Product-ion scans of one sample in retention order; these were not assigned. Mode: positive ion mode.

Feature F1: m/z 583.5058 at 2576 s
279.2147=100.0
565.4902=64.2
534.1777=51.2
491.5918=37.6
509.5928=21.1
285.2059=19.6
269.1856=15.7
237.0890=14.3
238.1001=13.3
203.1191=11.5
267.3082=9.3
287.2606=9.0
547.4977=8.6
425.4742=8.4
277.2933=8.3
520.4677=8.1
351.2933=7.5
271.2385=6.9
201.1289=5.9
479.2109=5.8
261.2199=5.7
175.1838=5.5
538.5178=5.4
372.1919=5.1
525.5104=5.0
163.1476=4.9
523.4313=4.8
359.4205=4.8
281.1671=4.7
566.4452=4.3
189.1027=4.2
397.4152=4.1
303.2062=3.9
467.4284=3.9
243.2359=3.8
149.0156=3.7

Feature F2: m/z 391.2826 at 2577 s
279.1142=100.0
148.9782=89.5
113.0795=33.7
261.0461=21.2
166.9728=20.3
71.0850=10.8
373.2892=6.0
346.3754=1.9
289.2510=1.3
331.1489=1.3
279.9960=1.3
251.0748=1.2
328.3397=1.0
374.2967=1.0

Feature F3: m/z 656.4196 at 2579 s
499.2375=100.0
555.3000=68.0
611.3619=14.9
443.1747=4.6

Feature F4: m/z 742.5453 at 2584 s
683.4861=100.0
724.6127=67.9
697.4122=53.3
601.6132=38.6
184.1378=38.5
644.5621=21.3
725.6836=20.7
679.5604=17.0
682.6758=14.1
661.5162=9.6
645.4084=8.7
611.4884=8.4
684.5742=8.3
707.6698=8.1
415.1377=7.8
602.4615=7.7
487.9936=6.8
570.7161=6.5
624.4353=6.3
649.4696=6.2
382.2632=6.1
549.0173=6.1
433.3634=5.9
706.7451=5.7
545.5264=5.6
641.3938=5.3
492.2901=5.2
563.3196=5.0
448.1013=4.8
497.3586=4.6
454.5270=4.5
628.5914=4.4
311.3684=4.2
595.4824=4.1
559.5688=4.0
459.4664=4.0

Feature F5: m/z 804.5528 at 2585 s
184.0103=100.0
703.5076=37.5
221.9427=34.7
564.3500=7.6
583.5030=5.2
605.5010=5.2
619.6019=4.8
503.1030=4.6
786.6949=3.8
741.2773=3.4
550.4237=2.6
463.2574=2.4
371.0914=2.1
355.0493=2.0
281.1115=1.8
445.1700=1.5
429.1060=1.5
476.4383=1.4
494.4568=1.1
568.4246=1.1
704.5776=1.1
519.2395=1.1
787.7212=1.0

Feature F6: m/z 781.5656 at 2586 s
184.0724=100.0
185.0761=13.1
551.4916=3.5
760.1796=1.8
304.9687=1.7
545.5167=1.6
469.1702=1.5
610.1711=1.5
746.8209=1.5
276.7975=1.4
136.9794=1.4
475.9170=1.4
137.1181=1.4
469.1127=1.4
449.3859=1.4
263.9580=1.4
235.9282=1.4
557.3282=1.3
174.7827=1.3
353.2006=1.3
619.5888=1.2
379.4248=1.2
566.6978=1.2

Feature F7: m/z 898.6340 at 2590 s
704.5006=100.0
880.6699=92.7
898.6421=89.3
512.3469=71.7
881.5861=36.3
627.7804=35.6
866.6819=35.3
655.5950=30.4
613.5863=25.4
862.5541=24.6
784.5613=24.2
840.3171=23.3
798.3102=20.7
863.2140=20.5
402.3217=20.4
768.6028=19.9
603.5658=19.5
568.3192=18.2
579.1671=16.7
710.7113=16.1
328.9829=15.6
410.3427=15.4
446.8338=15.1
497.2866=15.1
752.5867=15.1
822.4911=14.8
778.6173=14.8
447.4674=14.0
732.1050=13.9
562.3284=13.7
670.0967=13.7
835.1245=13.4
653.4406=12.8
713.7137=12.2
627.1022=12.0
327.0385=11.5

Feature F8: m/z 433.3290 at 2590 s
98.9839=100.0
149.0226=50.9
210.9488=11.9
208.9521=8.6
186.9933=3.0
238.9992=2.4
104.9916=1.6
154.0773=1.2
312.2886=1.2
96.1052=1.1
243.7595=1.1

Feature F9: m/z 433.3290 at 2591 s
275.0670=100.0
289.0434=84.7
141.0704=58.6
127.0348=49.1
85.1010=27.2
320.8735=24.7
322.8911=24.1
293.1140=23.1
307.1599=22.4
99.0505=15.8
148.9695=15.7
415.3140=11.1
318.9502=6.0
416.2786=4.7
388.2449=4.0
321.9618=3.0
239.1056=2.8
166.9783=2.7
269.0298=2.5
210.9051=2.3
323.8917=2.3
370.3344=2.0
359.2553=2.0
414.4315=1.9
279.2639=1.9
373.2711=1.8
329.2459=1.8
375.3096=1.6
387.3225=1.4
335.2591=1.3
345.1813=1.3
208.9531=1.3
233.2478=1.2
217.0650=1.2
397.2572=1.2
352.2268=1.1

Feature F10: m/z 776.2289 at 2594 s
184.0723=100.0
593.4509=26.1
146.9810=13.5
185.0761=6.9
571.4687=3.3
717.4454=3.2
464.1700=2.3
124.9991=2.0
551.4937=1.9
285.2401=1.8
313.2744=1.4
273.8898=1.1
225.9415=1.1
749.6900=1.0
541.4754=1.0
234.1462=1.0

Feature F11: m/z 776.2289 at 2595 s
717.4087=100.0
741.3162=26.4
183.9799=24.2
758.5980=21.8
593.4917=17.4
503.0920=13.9
757.6244=9.1
371.0774=8.9
740.5890=8.9
355.0427=8.6
429.0780=7.9
281.0265=7.4
445.1174=6.9
591.4916=6.3
519.1675=4.6
720.5023=3.5
759.6515=3.1
715.6179=2.9
702.5138=2.9
340.9003=2.7
727.1317=2.5
713.1707=2.4
604.5394=2.4
551.5780=2.3
520.2882=2.3
718.6293=2.2
603.5736=1.8
488.8897=1.6
739.7156=1.6
297.0255=1.6
635.5792=1.5
579.2449=1.5
496.4402=1.5
389.1926=1.5
688.4810=1.4
185.0100=1.4

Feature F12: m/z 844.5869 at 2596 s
627.6101=100.0
551.5430=27.3
659.7810=19.1
784.4697=14.7
826.5658=13.1
785.6132=6.6
799.6312=3.6
600.7225=3.4
781.4908=3.2
786.6880=3.1
782.7383=2.9
827.5514=2.6
757.6748=2.5
789.3616=2.5
645.5105=2.4
502.5599=2.3
459.4089=2.1
354.9655=2.1
768.6940=2.1
812.7339=2.1
518.3912=1.9
520.5997=1.7
724.5782=1.6
791.5300=1.6
559.2439=1.4
728.4900=1.4
558.3102=1.3
417.1625=1.3
770.5098=1.3
525.8721=1.2
578.6095=1.2
548.3215=1.2
755.7966=1.2
642.6796=1.2
796.4854=1.2
605.7184=1.2

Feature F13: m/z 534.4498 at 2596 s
100.1116=100.0
474.8697=94.6
288.9095=37.4
492.8757=34.5
475.8680=31.0
115.0749=21.6
317.9089=21.1
164.1914=17.5
128.0312=16.1
353.3593=15.5
378.9689=14.2

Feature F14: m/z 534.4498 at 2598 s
516.4807=100.0
517.5957=42.9
489.4036=40.7
471.4104=21.8
361.3519=9.1
460.6795=9.1
504.0516=8.8
526.0488=8.8
435.3841=8.7
490.6651=8.5
385.0656=7.8
417.3145=7.7
183.2173=7.6
362.2741=7.3
429.1867=6.9
303.2308=6.8
436.6998=6.7
453.2457=6.6
475.5520=6.3
223.0741=6.1
430.2027=6.0
232.2287=6.0
329.2292=5.9
181.0951=5.7
357.3057=5.7
422.3676=5.5
397.3239=5.4
301.2160=5.3
502.8282=5.2
233.2581=5.1
458.4173=5.0
461.3994=4.9
380.3822=4.7
402.3062=4.7
481.3579=4.4
295.1845=4.4

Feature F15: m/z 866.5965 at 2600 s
803.1353=100.0
655.2101=79.9
726.6467=42.7
609.6915=41.5
258.1154=37.2
516.3510=22.0
581.0964=20.8
357.1612=20.4
848.6190=18.1
654.2308=17.5
565.1680=17.2
371.2140=14.5
491.1673=13.6
803.8964=13.4
417.1806=13.1
431.2090=12.9
787.3014=12.8
653.1608=12.4
765.6743=12.0
610.4419=11.3
806.6733=11.2
563.1815=10.5
784.3165=10.5
579.2494=10.0
505.1654=9.9
355.1777=9.8
768.6713=9.6
415.1625=9.6
785.5587=9.2
847.9464=8.9
802.0736=8.1
617.6163=7.5
786.6127=6.9
834.5073=6.8
681.8779=6.8
373.2026=6.5

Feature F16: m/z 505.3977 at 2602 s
282.9887=100.0
280.9969=83.3
487.4874=69.9
460.3257=55.9
417.0890=42.2
489.1064=39.6
282.1338=33.5
488.3035=26.5
447.0605=23.8
342.8018=19.3
486.7860=16.6
469.4813=14.5
401.0939=10.8
221.0652=10.7
442.2636=9.9
459.5144=8.6
301.1013=7.8
416.1956=7.7
389.3885=7.6
375.3729=7.4
284.0594=7.4
341.0456=6.8
418.1062=6.5
443.4757=6.5
222.9904=6.0
463.2484=5.5
232.1927=5.2
415.0455=5.1
360.1732=5.1
432.1769=4.8
490.2139=4.6
391.2614=4.6
293.3308=4.3
374.2868=4.3
451.4676=4.2
165.1259=4.0

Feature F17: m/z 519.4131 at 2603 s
415.1042=100.0
501.5070=84.5
474.4208=58.4
281.0384=49.8
503.1880=39.2
500.5795=31.5
416.0577=30.6
456.1056=27.6
473.7709=23.8
510.5410=22.1
502.3333=20.9
459.3814=20.7
461.4109=20.5
297.0633=19.3
163.0555=18.3
341.0355=16.7
483.3604=14.5
430.1214=14.3
445.2910=11.0
169.0615=11.0
484.5337=10.4
420.3795=9.7
221.0889=8.4
363.1753=7.8
133.1452=7.6
425.3020=7.1
311.1311=7.1
238.9606=6.8
457.1757=6.5
437.3276=6.1
195.1072=6.1
280.2049=6.0
229.0596=5.9
342.8117=5.8
443.2702=5.8
271.2065=5.6

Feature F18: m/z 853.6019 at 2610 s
609.5516=100.0
808.5452=22.1
324.2721=15.0
768.5736=14.3
542.3844=13.7
387.3937=10.7
568.3343=10.3
350.3580=9.4
361.2554=6.5
793.6620=2.9
496.4102=2.9
522.3234=2.8
835.6398=2.5
269.2421=1.7
707.6082=1.6
610.2869=1.6
795.5938=1.5
790.7704=1.2
821.6012=1.1
306.9165=1.0

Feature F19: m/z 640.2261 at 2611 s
371.1411=100.0
622.4292=63.8
354.9497=62.3
429.1462=45.7
577.4528=39.7
455.3297=39.5
623.4684=37.1
559.4810=35.1
621.6020=30.5
503.1420=28.5
583.3939=27.0
283.2366=22.9
594.5390=22.5
353.3156=22.2
280.9366=20.6
582.3877=19.9
505.0414=19.8
595.4928=19.0
576.4823=18.3
445.1124=18.0
605.4442=15.3
535.2687=15.1
417.1611=14.4
584.2544=11.8
591.2485=10.6
521.0047=10.3
579.3373=10.2
519.1722=10.2
563.2092=10.2
566.5604=9.8
581.1060=9.4
341.2206=9.4
480.8980=9.3
416.0629=9.3
555.5388=8.8
469.3226=8.7

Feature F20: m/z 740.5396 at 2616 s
695.4415=100.0
740.5409=21.8
722.5553=21.1
647.5187=19.0
377.3372=11.4
677.4933=11.0
599.5178=9.0
639.3714=8.7
648.4712=7.7
604.4493=6.8
723.4742=6.8
681.4810=6.5
642.6096=6.3
649.5840=5.2
568.8210=4.9
697.3540=4.0
659.6724=3.7
583.4938=3.6
566.6025=3.5
627.6494=3.2
571.6067=3.2
211.2702=2.9
567.5403=2.9
456.5142=2.7
478.3154=2.7
455.3146=2.6
614.4083=2.6
693.4756=2.6
422.4380=2.4
263.1976=2.4
602.8021=2.3
445.2769=2.2
645.6080=2.2
652.8400=2.2
367.2067=2.0
474.8431=2.0

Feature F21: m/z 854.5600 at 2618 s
183.9808=100.0
611.6007=34.0
184.9792=16.1
610.6390=8.2
837.7102=4.7
810.6835=4.0
569.3283=3.7
609.5499=3.1
795.5525=3.0
528.3752=2.7
595.6360=2.0
324.3201=2.0
325.2627=1.9
350.3302=1.7
838.7510=1.6
768.6310=1.5
568.4024=1.5
550.5003=1.4
351.3386=1.3
326.3425=1.3
542.3588=1.3
781.6400=1.3
649.5892=1.3
812.5096=1.2
807.5016=1.2
543.3700=1.2
527.5541=1.1
612.6393=1.1
388.1378=1.1
725.5272=1.1
656.6939=1.0
809.7014=1.0

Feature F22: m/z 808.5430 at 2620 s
184.0724=100.0
102.0547=34.8
609.5209=21.4
535.4848=14.2
185.0759=7.8
186.0770=6.4
517.4774=4.9
627.5344=4.0
591.5096=3.3
707.5001=3.2
623.4980=2.9
689.4901=2.7
124.9986=2.6
95.0859=2.1
129.0546=1.9
416.2484=1.8
565.9100=1.8
183.9776=1.8
527.7684=1.8
125.1561=1.7
417.8578=1.5
128.9152=1.5
100.1135=1.4
105.0710=1.4
231.9741=1.3

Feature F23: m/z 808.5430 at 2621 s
609.5688=100.0
623.5276=53.7
790.4757=20.3
707.5365=19.1
535.4803=13.1
183.9798=8.7
689.5757=8.6
667.5173=7.6
696.6553=6.9
726.6337=6.0
517.4679=5.6
808.5450=5.4
627.5487=5.1
727.8070=4.8
610.5157=4.7
591.4584=4.5
748.6892=4.0
678.6382=3.7
745.7878=3.5
721.5540=2.7
745.1686=2.6
654.6208=2.5
507.3227=2.4
451.4116=2.3
731.2855=2.3
373.1578=2.2
750.7129=2.1
553.4958=2.1
371.0803=2.0
578.6104=2.0
749.6367=1.7
445.2735=1.7
350.2750=1.7
385.3513=1.7
708.4221=1.7
772.5703=1.6

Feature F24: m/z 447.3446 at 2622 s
289.0897=100.0
141.0610=70.0
307.1736=29.6
85.1163=18.2
99.0890=16.1
148.9567=8.1
289.7831=3.9
431.1882=1.0

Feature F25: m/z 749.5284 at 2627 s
577.5377=100.0
731.5756=98.9
691.5413=58.5
184.0359=55.0
650.4844=34.7
713.7576=33.2
651.5902=32.8
690.5581=32.3
578.5715=32.0
649.4579=20.0
564.4571=17.7
390.3071=13.5
608.6489=13.4
705.5618=12.4
436.9679=11.8
391.4001=11.3
492.3559=11.3
576.5059=11.0
389.0873=9.4
673.5950=9.4
595.5441=9.3
685.2170=9.3
675.6908=8.8
514.4911=8.7
299.1837=8.7
686.3693=8.7
509.3170=8.5
707.4008=8.2
489.5692=8.1
521.5157=8.1
607.0786=8.0
619.6659=7.6
339.3062=7.4
311.0952=7.3
611.4996=7.2
692.5195=7.0

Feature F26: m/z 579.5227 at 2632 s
266.2211=100.0
265.2119=79.7
240.1758=47.1
267.2095=35.7
239.1878=35.1
505.5210=23.6
322.2899=22.6
247.2363=17.6
248.2190=17.4
241.1989=16.2
321.2231=13.0
323.2279=10.9
504.4986=10.7
134.9857=10.0
137.0934=9.6
151.0924=8.3
123.0397=8.0
165.1581=7.2
561.5762=7.1
149.1021=6.9
152.0719=6.1
222.2577=6.0
523.6317=5.8
136.0662=5.5
249.2694=5.2
221.2138=5.0
164.1056=5.0
163.0482=4.7
150.0314=4.4
167.1622=3.9
124.0550=3.7
138.1391=3.5
166.1067=3.1
153.0974=3.1
125.0407=3.1
179.1678=2.9

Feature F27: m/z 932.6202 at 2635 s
286.9890=100.0
287.9919=15.1
305.0010=5.7
577.4955=5.2
184.0718=4.2
578.4943=2.7
268.9787=2.7
486.2007=2.2
474.3520=1.7
746.5740=1.7
652.6766=1.6
244.0168=1.6
250.2528=1.6
282.2934=1.5
269.1144=1.5
538.9543=1.4
235.1578=1.4
196.1389=1.4
681.6431=1.4
604.1273=1.4
121.0868=1.3
430.4426=1.3
236.8165=1.3
314.3748=1.3
191.0632=1.3
512.4571=1.3
126.0447=1.2
680.2274=1.2
267.1412=1.2

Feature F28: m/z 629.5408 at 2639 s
342.2833=100.0
343.2530=60.5
341.2844=53.4
270.1676=5.8
269.2540=4.8
344.2214=4.2
611.5009=4.0
204.2013=3.4
396.3495=3.0
203.1887=3.0
271.1958=2.3
345.2396=1.9
397.4220=1.9
612.5140=1.8
566.3228=1.5
268.2874=1.3
288.2827=1.2
171.1219=1.1

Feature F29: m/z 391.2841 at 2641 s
279.0689=100.0
148.9327=94.6
113.0705=30.2
166.9285=19.7
261.0853=15.2
373.3778=7.9
233.1642=2.2
374.3324=2.2
355.2202=1.8
328.1699=1.7
346.3248=1.4
327.1929=1.1
250.9848=1.0
331.3257=1.0

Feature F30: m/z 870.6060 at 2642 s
577.5807=100.0
653.6496=45.1
810.5988=23.0
852.5548=18.3
626.6062=11.2
812.6394=10.4
652.7145=9.9
651.5308=7.0
789.5660=4.9
685.5829=4.0
342.3111=3.5
558.6538=3.1
835.1672=3.1
566.1819=2.8
475.3644=2.8
748.8074=2.8
265.9467=2.7
825.6301=2.5
613.6519=2.4
627.6617=2.4
457.0727=2.3
578.4751=2.3
629.5333=2.2
641.8175=2.1
794.5085=2.1
760.2087=2.1
697.2986=2.1
768.5892=2.0
341.2704=1.8
610.6102=1.8
441.1830=1.8
826.6566=1.8
586.5260=1.7
343.3528=1.7
766.7946=1.6
509.4518=1.6

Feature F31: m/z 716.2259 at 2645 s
184.0725=100.0
355.0688=35.8
237.0774=25.7
359.0284=14.6
285.0060=9.1
577.4914=8.8
341.0155=8.0
557.4658=6.7
248.7324=6.7
355.3996=6.4
609.4155=6.3
468.1011=6.3

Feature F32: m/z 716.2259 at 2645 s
429.0415=100.0
667.1498=52.8
681.1605=44.5
445.0612=42.3
355.0269=25.9
371.0981=25.1
666.5200=11.9
651.1681=7.8
296.9579=6.7
519.2609=4.9
280.9786=4.4
341.0495=4.3
183.9903=2.8
222.9982=2.7
206.9274=2.2
698.6715=2.2
430.0097=2.1
653.0453=1.9
503.1556=1.6
445.8774=1.5
266.9812=1.5
650.4552=1.4

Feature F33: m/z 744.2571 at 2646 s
429.1123=100.0
445.1407=36.9
667.1984=32.1
681.2340=28.5
371.1163=26.3
355.0934=25.6
281.0435=7.9
651.1469=6.4
341.0259=6.3
519.2131=6.2
297.1807=6.0
223.0891=2.9
503.1634=2.8
184.1660=2.6
726.3163=2.5
430.0107=2.5
666.1030=2.2
684.7666=2.1
267.0623=1.9
727.4113=1.4
207.0295=1.3
237.1204=1.2
355.9174=1.2

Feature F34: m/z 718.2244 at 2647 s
431.0875=100.0
669.1830=94.8
683.2374=94.2
429.1368=53.2
447.1044=47.2
430.1222=43.7
357.1527=21.0
446.0778=20.3
668.5503=18.8
371.0729=18.3
445.1846=17.9
373.0948=17.5
355.0556=14.8
653.0469=14.5
372.1055=13.1
356.1002=11.6
299.0847=7.0
297.1151=6.8
281.0261=5.7
521.2244=4.4
667.2338=4.0
699.9622=3.9
343.0698=3.8
282.0678=3.5
620.6552=3.5
700.7358=3.4
447.8711=3.4
283.0549=3.2
223.0962=3.1
298.1005=3.1
183.9542=3.1
341.1141=2.9
682.2338=2.7
267.0328=2.7
684.4963=2.5
520.3232=2.4

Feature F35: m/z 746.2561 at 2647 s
431.0663=100.0
669.0496=51.3
683.2606=40.6
429.0286=37.8
430.0538=34.1
447.0685=29.8
357.0874=21.4
373.1065=19.2
446.1387=17.2
575.5195=17.1
371.0702=16.4
445.0973=15.2
355.0709=13.9
356.0668=10.3
372.0980=8.4
184.0391=7.3
653.2346=7.0
194.9931=6.4
299.0071=5.6
343.0247=5.6
727.6873=5.6
728.6340=5.5
521.2571=5.2
296.9308=4.8
281.0461=4.5
341.0822=4.1
682.4631=3.9
282.9178=3.5
505.1983=3.4
551.4480=3.4
667.2861=3.2
281.9547=3.2
298.1121=2.7
520.2342=2.6
342.0317=2.5
519.3191=2.4

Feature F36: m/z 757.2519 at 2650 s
183.9777=100.0
698.6355=38.5
184.8787=25.5
699.7405=15.7
739.6930=15.0
738.7942=13.5
574.6161=12.6
695.7357=11.5
650.0072=10.9
659.6484=9.3
669.8407=9.1
430.3633=8.7
697.5419=8.6
683.0740=8.4
186.0029=8.4
664.3184=7.5
740.8121=7.2
550.1720=6.8
616.6398=6.7
680.7955=6.2
700.4579=6.2
669.0834=6.1
565.5541=6.0
472.8966=5.7
712.5050=5.5
729.8970=5.5
722.3408=5.3
183.1814=5.1
371.1314=4.9
610.5225=4.7
592.4517=4.7
627.7986=4.4
615.7098=4.3
268.0800=4.3
694.3455=4.2
397.4454=4.2

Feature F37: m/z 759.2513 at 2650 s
504.2083=100.0
184.0767=81.8
281.0205=77.9
503.1827=47.5
594.1462=41.3
429.1411=39.1
740.7682=38.6
430.1757=36.3
281.9765=35.1
699.5660=33.5
700.5344=33.1
742.4847=29.6
490.2867=24.7
653.5869=24.7
416.0573=22.1
605.5945=21.1
553.3480=20.8
621.8029=18.5
659.7249=17.6
489.1293=17.5
697.6653=17.0
580.2400=16.3
355.2420=14.6
341.0638=14.0
461.1839=13.8
527.6163=10.7
272.3275=10.1
414.9584=10.1
574.4225=10.0
327.1789=9.4
195.0038=8.4
408.3340=8.1
356.1958=7.6
234.7815=7.5
529.8804=7.4
684.6692=7.1

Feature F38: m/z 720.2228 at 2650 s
184.0265=100.0
701.5951=14.1
702.7264=10.5
184.9846=9.3
685.2200=6.1
432.2335=4.4
671.1741=4.3
431.1738=4.1
433.1688=3.2
447.2345=2.4
670.3767=1.6
373.0674=1.5
448.2628=1.3
429.1707=1.2
449.1880=1.2

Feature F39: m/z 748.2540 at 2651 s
431.0348=100.0
685.2335=87.1
433.0615=85.1
671.1709=69.2
432.0345=67.5
447.1055=39.3
184.0791=33.5
430.1519=32.8
357.0550=25.9
449.1149=25.7
373.1378=23.4
730.5682=21.4
375.0658=21.1
448.2837=20.6
670.5551=17.5
649.5216=15.6
358.0867=14.2
356.1197=14.1
372.0690=13.1
342.9448=13.1
283.0907=12.7
577.6219=12.2
359.0568=11.1
429.2054=11.1
355.1477=10.7
655.2286=9.9
576.6191=9.1
284.0233=8.6
299.0871=8.1
374.1118=8.0
446.1831=7.7
684.2687=7.4
729.6969=7.3
669.5972=6.5
671.9788=6.5
281.0879=6.2

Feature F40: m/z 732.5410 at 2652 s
184.0126=100.0
185.0361=25.4
186.0061=10.5
714.5308=2.4
715.6428=1.1

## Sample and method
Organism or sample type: Mus musculus
Instrument: LTQ Orbitrap Velos Pro
Method: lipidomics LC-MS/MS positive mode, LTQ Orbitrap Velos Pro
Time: 2 days
Material: lung
Data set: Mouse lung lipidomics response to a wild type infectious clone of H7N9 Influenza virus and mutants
